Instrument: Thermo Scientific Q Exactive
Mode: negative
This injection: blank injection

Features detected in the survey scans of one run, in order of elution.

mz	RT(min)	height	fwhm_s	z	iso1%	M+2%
97.000	17.25	1.6e5	3	-	-	-
91.030	17.25	1.2e5	3	-	-	-
120.020	17.25	8.7e4	126	-	-	-
155.063	17.25	6.7e4	5	-	-	-
157.062	17.25	2.2e4	5	-	-	-
200.023	17.27	5.2e4	65	-	-	-
117.004	17.27	4.0e4	3	-	-	-
91.030	17.28	1.5e5	5	-	-	-
94.951	17.28	9.0e4	3	-	-	-
140.963	17.28	7.7e4	3	-	-	-
154.939	17.28	6.6e4	6	-	-	-
78.936	17.28	3.1e4	7	-	-	-
145.052	17.28	6.7e4	13	-	-	-
95.010	17.30	9.2e4	14	-	-	-
133.051	17.31	2.7e4	8	-	-	-
97.001	17.32	1.5e5	3	-	-	-
95.011	17.32	8.3e4	3	-	-	-
180.041	17.32	7.3e4	255	-	-	-
141.072	17.32	6.8e4	3	-	-	-
155.065	17.32	6.2e4	3	-	-	-
119.077	17.32	5.5e4	3	-	-	-
184.994	17.32	3.9e4	99	-	-	-
78.982	17.32	2.8e4	3	-	-	-
198.954	17.32	2.6e4	85	-	-	-
280.910	17.32	2.3e4	18	-	-	-
154.940	17.33	6.6e4	4	-	-	-
294.993	17.33	3.0e4	52	-	-	-
133.041	17.33	2.6e4	18	-	-	-
164.046	17.33	2.2e4	21	-	-	-
96.939	17.34	1.7e5	2	-	-	-
94.951	17.34	9.2e4	4	-	-	-
140.963	17.34	7.8e4	4	-	-	-
118.993	17.34	5.9e4	3	-	-	-
117.004	17.34	4.7e4	4	-	-	-
478.828	17.34	3.1e4	50	-	-	-
105.954	17.34	2.2e4	18	-	-	-
91.030	17.35	1.7e5	3	-	-	-
136.052	17.35	8.0e4	6	-	-	-
145.051	17.35	6.9e4	19	-	-	-
147.068	17.35	2.6e4	5	-	-	-
188.033	17.35	2.5e4	78	-	-	-
124.004	17.37	2.7e4	47	-	-	-
96.939	17.37	1.6e5	2	-	-	-
154.941	17.37	6.4e4	2	-	-	-
117.004	17.39	3.5e4	2	-	-	-
174.954	17.40	3.7e4	6	-	-	-
97.000	17.41	1.7e5	2	-	-	-
155.063	17.41	6.7e4	14	-	-	-
91.030	17.41	1.4e5	3	-	-	-
141.070	17.41	8.1e4	11	-	-	-
136.052	17.41	6.6e4	9	-	-	-
234.158	17.41	2.1e4	33	-	-	-
538.794	17.42	2.2e4	18	-	-	-
140.035	17.42	2.2e4	20	-	-	-
117.004	17.42	3.6e4	3	-	-	-
314.930	17.43	3.8e4	79	-	-	-
196.910	17.43	3.6e4	54	-	-	-
94.952	17.43	7.4e4	8	-	-	-
161.108	17.43	4.5e4	61	-	-	-
274.906	17.43	2.7e4	81	-	-	-
140.965	17.44	5.6e4	5	-	-	-
214.939	17.45	5.0e4	93	-	-	-
119.076	17.45	7.2e4	11	-	-	-
91.030	17.46	1.2e5	4	-	-	-
118.994	17.46	4.8e4	5	-	-	-
78.937	17.46	2.5e4	5	-	-	-
130.095	17.46	2.2e4	13	-	-	-
116.043	17.47	6.2e4	146	-	-	-
97.000	17.48	1.7e5	6	-	-	-
205.160	17.49	2.5e4	26	-	-	-
200.943	17.50	4.3e4	35	-	-	-
274.880	17.50	4.0e4	89	-	-	-
179.976	17.51	2.1e4	39	-	-	-
94.951	17.52	8.7e4	4	-	-	-
140.963	17.52	7.9e4	9	-	-	-
350.861	17.53	6.1e4	64	-	-	-
117.004	17.54	4.5e4	6	-	-	-
85.004	17.54	2.2e4	6	-	-	-
78.981	17.55	3.0e4	5	-	-	-
201.113	17.55	2.1e4	6	-	-	-
91.030	17.56	1.4e5	6	-	-	-
145.051	17.56	5.7e4	29	-	-	-
147.068	17.56	2.3e4	11	-	-	-
146.072	17.56	2.2e4	3	-	-	-
138.031	17.56	2.1e4	6	-	-	-
144.057	17.56	2.1e4	4	-	-	-
94.951	17.57	9.0e4	6	-	-	-
96.999	17.58	9.0e4	5	-	-	-
95.009	17.58	4.5e4	3	-	-	-
154.940	17.58	6.5e4	9	-	-	-
298.877	17.58	2.1e4	54	-	-	-
105.954	17.59	2.2e4	26	-	-	-
127.997	17.60	2.3e4	33	-	-	-
118.993	17.61	7.3e4	9	-	-	-
149.047	17.61	3.4e4	2	-	-	-
133.998	17.61	2.5e4	4	-	-	-
238.981	17.62	2.3e4	28	-	-	-
92.034	17.62	2.1e4	20	-	-	-
96.940	17.63	1.3e5	1	-	-	-
140.965	17.63	5.2e4	1	-	-	-
154.941	17.63	4.6e4	1	-	-	-
118.994	17.63	4.4e4	1	-	-	-
117.004	17.63	4.3e4	3	-	-	-
254.920	17.63	2.9e4	47	-	-	-
78.937	17.63	2.5e4	1	-	-	-
141.071	17.63	7.1e4	14	-	-	-
155.063	17.63	6.5e4	14	-	-	-
389.291	17.63	5.5e4	6	-	-	-
78.981	17.63	3.6e4	9	-	-	-
78.967	17.63	2.5e4	75	-	-	-
269.248	17.63	2.3e4	23	-	-	-
106.025	17.63	2.1e4	12	-	-	-
95.010	17.64	8.4e4	14	-	-	-
162.067	17.64	2.3e4	12	-	-	-
157.062	17.64	2.1e4	5	-	-	-
187.062	17.64	2.2e4	7	-	-	-
158.939	17.66	2.3e4	40	-	-	-
516.813	17.67	3.9e4	44	-	-	-
136.052	17.67	7.8e4	10	-	-	-
85.004	17.67	2.3e4	4	-	-	-
91.030	17.68	1.4e5	6	-	-	-
145.052	17.68	5.8e4	4	-	-	-
239.129	17.68	2.4e4	30	-	-	-
201.113	17.68	2.3e4	23	-	-	-
273.883	17.69	9.1e4	95	-	-	-
140.963	17.69	7.0e4	6	-	-	-
167.983	17.69	6.4e4	98	-	-	-
154.947	17.69	9.7e4	20	-	-	-
117.004	17.69	3.4e4	2	-	-	-
152.046	17.69	2.7e4	21	-	-	-
133.052	17.69	2.3e4	5	-	-	-
97.029	17.70	3.4e4	319	-	-	-
94.951	17.71	9.0e4	6	-	-	-
118.993	17.71	6.5e4	6	-	-	-
154.939	17.71	6.4e4	6	-	-	-
494.831	17.71	2.6e4	27	-	-	-
163.025	17.71	2.2e4	42	-	-	-
156.936	17.72	3.4e4	26	-	-	-
116.983	17.72	2.2e4	35	-	-	-
91.030	17.72	1.1e5	2	-	-	-
149.046	17.72	3.5e4	52	-	-	-
117.004	17.73	4.6e4	5	-	-	-
476.820	17.73	3.4e4	32	-	-	-
192.955	17.73	2.4e4	10	-	-	-
279.924	17.73	2.3e4	8	-	-	-
192.023	17.74	8.4e4	127	-	-	-
91.030	17.76	1.3e5	2	-	-	-
95.976	17.76	3.2e4	26	-	-	-
119.077	17.76	6.6e4	14	-	-	-
94.952	17.77	7.1e4	2	-	-	-
118.994	17.77	5.2e4	2	-	-	-
414.864	17.77	3.3e4	37	-	-	-
532.841	17.77	3.3e4	23	-	-	-
78.937	17.77	2.9e4	2	-	-	-
374.872	17.77	2.8e4	24	-	-	-
237.943	17.78	4.1e4	54	-	-	-
78.981	17.78	4.0e4	5	-	-	-
167.987	17.78	2.2e4	7	-	-	-
138.988	17.79	2.6e4	25	-	-	-
117.004	17.80	4.1e4	3	-	-	-
94.951	17.81	8.4e4	3	-	-	-
140.964	17.81	6.0e4	3	-	-	-
154.941	17.81	5.7e4	3	-	-	-
218.006	17.81	2.1e4	27	-	-	-
133.041	17.83	2.2e4	8	-	-	-
119.076	17.83	6.6e4	5	-	-	-
245.015	17.84	3.5e4	97	-	-	-
314.946	17.84	2.3e4	34	-	-	-
394.846	17.85	4.8e4	16	-	-	-
145.052	17.86	5.5e4	10	-	-	-
253.924	17.86	4.5e4	41	-	-	-
157.062	17.86	2.3e4	8	-	-	-
133.052	17.86	2.2e4	2	-	-	-
95.010	17.87	8.6e4	7	-	-	-
155.063	17.87	6.4e4	5	-	-	-
78.981	17.87	4.1e4	5	-	-	-
255.913	17.87	3.7e4	15	-	-	-
534.804	17.87	3.0e4	21	-	-	-
275.872	17.87	6.4e4	30	-	-	-
117.004	17.87	3.6e4	4	-	-	-
315.879	17.87	3.0e4	13	-	-	-
510.859	17.87	2.6e4	33	-	-	-
246.950	17.88	4.8e4	61	-	-	-
574.797	17.88	2.4e4	29	-	-	-
432.856	17.88	2.4e4	14	-	-	-
354.838	17.88	2.2e4	7	-	-	-
158.925	17.88	3.3e4	18	-	-	-
140.963	17.89	6.4e4	5	-	-	-
474.831	17.89	2.4e4	32	-	-	-
163.025	17.89	2.4e4	10	-	-	-
94.951	17.90	8.5e4	5	-	-	-
278.949	17.90	7.2e4	24	-	-	-
410.868	17.90	3.1e4	16	-	-	-
258.950	17.90	3.0e4	45	-	-	-
176.944	17.90	5.7e4	53	-	-	-
78.936	17.90	3.9e4	5	-	-	-
278.920	17.90	2.9e4	64	-	-	-
165.055	17.90	2.1e4	8	-	-	-
334.880	17.91	9.8e4	23	-	-	-
154.939	17.91	6.5e4	6	-	-	-
270.935	17.91	5.5e4	48	-	-	-
356.898	17.91	2.4e4	25	-	-	-
412.882	17.91	1.0e5	25	-	-	-
296.869	17.91	2.6e4	26	-	-	-
276.869	17.91	2.4e4	23	-	-	-
353.849	17.91	2.3e4	19	-	-	-
91.030	17.92	1.6e5	10	-	-	-
145.052	17.92	4.6e4	3	-	-	-
390.900	17.92	2.9e4	23	-	-	-
256.910	17.92	2.7e4	19	-	-	-
133.052	17.92	2.6e4	5	-	-	-
284.267	17.92	2.1e4	7	-	-	-
197.895	17.93	1.1e5	38	-	-	-
175.946	17.93	8.1e4	56	-	-	-
312.891	17.93	7.9e4	41	-	-	-
332.890	17.93	6.2e4	19	-	-	-
198.893	17.93	3.6e4	33	-	-	-
148.973	17.93	2.6e4	50	-	-	-
554.823	17.93	2.2e4	9	-	-	-
105.954	17.93	2.1e4	5	-	-	-
111.009	17.94	9.8e4	128	-	-	-
348.912	17.94	8.7e4	27	-	-	-
178.884	17.94	7.5e4	26	-	-	-
454.839	17.94	6.3e4	20	-	-	-
95.011	17.94	8.0e4	5	-	-	-
272.924	17.94	7.6e4	24	-	-	-
155.065	17.94	6.2e4	5	-	-	-
374.847	17.94	4.5e4	14	-	-	-
330.901	17.95	1.2e5	45	-	-	-
141.071	17.95	6.1e4	6	-	-	-
194.937	17.95	4.5e4	16	-	-	-
78.981	17.95	4.0e4	4	-	-	-
358.887	17.95	3.1e4	20	-	-	-
280.910	17.95	2.7e4	31	-	-	-
235.913	17.95	2.5e4	31	-	-	-
198.983	17.95	1.2e5	121	-	-	-
236.903	17.95	9.4e4	22	-	-	-
434.864	17.95	6.9e4	36	-	-	-
426.889	17.95	4.0e4	16	-	-	-
350.900	17.95	3.4e4	16	-	-	-
392.857	17.95	3.3e4	9	-	-	-
270.925	17.95	2.2e4	15	-	-	-
105.046	17.96	9.0e4	72	-	-	-
208.082	17.96	2.6e4	5	-	-	-
102.020	17.97	1.1e5	94	-	-	-
179.057	17.97	6.3e4	3	-	-	-
234.098	17.97	6.0e4	2	-	-	-
222.098	17.97	5.5e4	5	-	-	-
